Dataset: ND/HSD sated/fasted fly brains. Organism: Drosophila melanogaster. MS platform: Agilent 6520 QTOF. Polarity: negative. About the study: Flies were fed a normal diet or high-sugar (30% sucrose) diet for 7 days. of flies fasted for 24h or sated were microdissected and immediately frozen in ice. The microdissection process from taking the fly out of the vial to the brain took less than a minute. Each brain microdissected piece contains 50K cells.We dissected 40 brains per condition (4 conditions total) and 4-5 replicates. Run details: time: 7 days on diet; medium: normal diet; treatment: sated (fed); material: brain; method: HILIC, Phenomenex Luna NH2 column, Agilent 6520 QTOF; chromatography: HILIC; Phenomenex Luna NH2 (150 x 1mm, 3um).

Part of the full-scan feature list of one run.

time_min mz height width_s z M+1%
10.98 666.968 1.4e4 52 - -
10.98 668.967 9.6e3 32 - -
10.98 890.876 4.4e3 17 - -
10.98 880.036 4.1e3 13 - -
10.98 567.013 3.7e3 43 - -
11.00 363.023 6.6e4 59 - -
11.00 470.070 2.1e4 48 1 28
11.00 724.920 6.9e3 50 - -
11.00 201.016 4.1e3 68 - -
11.02 387.067 2.2e5 51 - -
11.02 199.018 1.2e4 68 - -
11.02 283.019 1.1e4 62 - -
11.02 726.910 7.0e3 57 - -
11.02 389.071 6.2e3 45 - -
11.03 584.975 1.8e4 57 - -
11.03 936.933 4.3e3 7 - -
11.05 504.979 1.2e4 54 - -
11.05 586.975 1.2e4 57 1 17
11.05 668.953 9.0e3 19 - -
11.05 610.934 5.3e3 26 - -
11.08 784.856 4.9e3 11 - -
11.10 644.919 8.0e3 36 - -
11.10 526.940 6.6e3 30 - -
11.12 808.878 5.3e3 17 1 32
11.17 702.871 6.4e3 39 - -
11.20 692.926 4.7e3 7 - -
11.20 890.854 3.8e3 8 - -
11.20 362.940 3.8e3 74 - -
11.23 117.012 8.2e4 71 - -
11.23 119.009 2.9e4 70 - -
11.23 502.978 1.9e4 59 1 12
11.23 422.978 1.4e4 58 1 13
11.23 620.881 6.6e3 34 - -
11.23 665.241 4.7e3 13 1 28
11.23 528.936 4.6e3 53 - -
11.23 784.844 4.1e3 8 - -
11.23 174.974 3.6e3 58 - -
11.25 338.979 2.3e4 54 - -
11.25 420.979 2.0e4 59 - -
11.25 340.977 1.6e4 53 - -
